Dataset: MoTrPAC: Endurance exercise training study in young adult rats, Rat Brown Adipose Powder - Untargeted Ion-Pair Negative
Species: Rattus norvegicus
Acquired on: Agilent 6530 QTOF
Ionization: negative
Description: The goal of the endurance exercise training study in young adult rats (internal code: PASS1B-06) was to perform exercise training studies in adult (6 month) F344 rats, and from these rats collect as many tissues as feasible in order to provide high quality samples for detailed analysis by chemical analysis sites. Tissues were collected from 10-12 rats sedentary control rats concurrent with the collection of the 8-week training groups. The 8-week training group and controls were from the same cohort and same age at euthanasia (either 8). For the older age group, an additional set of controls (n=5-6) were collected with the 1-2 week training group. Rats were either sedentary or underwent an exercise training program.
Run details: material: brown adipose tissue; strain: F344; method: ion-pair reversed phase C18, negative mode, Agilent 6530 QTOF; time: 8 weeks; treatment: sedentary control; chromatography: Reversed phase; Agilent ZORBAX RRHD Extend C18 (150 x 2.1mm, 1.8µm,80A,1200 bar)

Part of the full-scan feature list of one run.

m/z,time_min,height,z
336.963,6.48,4.0e3,-
335.033,6.48,2.9e3,-
342.979,6.48,2.5e3,-
396.984,6.48,2.5e3,-
206.961,6.48,2.3e3,-
264.903,6.48,2.2e3,-
565.018,6.48,2.2e3,-
405.001,6.48,2.2e3,-
466.948,6.48,2.1e3,-
286.969,6.50,4.8e3,-
411.019,6.50,4.8e3,-
111.020,6.50,4.0e3,-
306.951,6.50,3.7e3,-
418.966,6.50,3.4e3,-
450.975,6.50,3.0e3,-
208.983,6.50,2.6e3,-
316.979,6.52,5.6e3,-
287.052,6.52,5.3e3,-
388.956,6.52,4.0e3,-
371.004,6.52,3.8e3,-
348.973,6.52,3.7e3,-
312.969,6.52,3.6e3,-
328.939,6.52,3.0e3,-
376.921,6.52,2.3e3,-
394.964,6.52,2.3e3,-
470.963,6.52,2.3e3,-
310.203,6.52,2.2e3,-
417.035,6.52,2.2e3,-
229.013,6.53,7.6e3,-
341.023,6.53,5.9e3,-
334.978,6.53,2.8e3,-
556.968,6.53,2.1e3,-
311.015,6.55,4.9e3,-
440.958,6.55,4.0e3,-
176.989,6.55,2.8e3,-
194.939,6.55,2.5e3,-
522.954,6.55,2.5e3,-
236.948,6.55,2.3e3,-
381.009,6.57,1.0e4,-
276.941,6.57,7.1e3,-
282.958,6.57,5.8e3,-
374.992,6.57,5.3e3,-
408.991,6.57,5.3e3,-
378.980,6.57,4.2e3,-
100.934,6.57,3.9e3,-
387.019,6.57,3.6e3,-
392.965,6.57,3.1e3,-
401.046,6.57,2.7e3,-
318.976,6.57,2.6e3,-
347.003,6.57,2.6e3,-
490.991,6.57,2.5e3,-
458.920,6.57,2.2e3,-
358.947,6.58,8.2e3,1
555.084,6.58,5.1e3,-
200.955,6.58,4.7e3,-
549.064,6.58,3.8e3,-
363.014,6.58,3.6e3,-
445.013,6.58,2.9e3,-
495.062,6.58,2.4e3,-
577.063,6.58,2.3e3,-
469.013,6.58,2.3e3,-
489.043,6.58,2.2e3,-
531.093,6.60,5.7e3,-
364.967,6.60,4.9e3,-
385.003,6.60,4.8e3,-
400.974,6.60,4.1e3,-
445.009,6.60,3.7e3,-
553.073,6.60,3.6e3,-
519.055,6.60,3.4e3,-
94.926,6.60,3.4e3,-
482.972,6.60,3.1e3,-
193.983,6.60,3.0e3,-
377.055,6.60,2.8e3,-
287.024,6.60,2.7e3,-
498.938,6.60,2.2e3,-
506.959,6.60,2.1e3,-
302.057,6.60,2.1e3,-
525.078,6.61,9.0e3,-
283.069,6.61,6.9e3,-
491.114,6.61,5.7e3,-
485.090,6.61,4.6e3,1
547.054,6.61,4.1e3,-
315.096,6.61,4.1e3,-
438.993,6.61,3.7e3,-
421.011,6.61,3.6e3,-
456.995,6.61,3.2e3,-
587.143,6.61,2.9e3,-
515.103,6.61,2.9e3,-
543.047,6.61,2.9e3,-
391.079,6.61,2.8e3,-
218.008,6.61,2.5e3,-
114.935,6.61,2.3e3,-
451.028,6.61,2.3e3,-
369.027,6.61,2.2e3,-
493.110,6.61,2.2e3,-
443.075,6.63,1.0e4,1
429.154,6.63,5.8e3,-
323.042,6.63,5.7e3,-
92.929,6.63,5.1e3,-
431.148,6.63,5.1e3,-
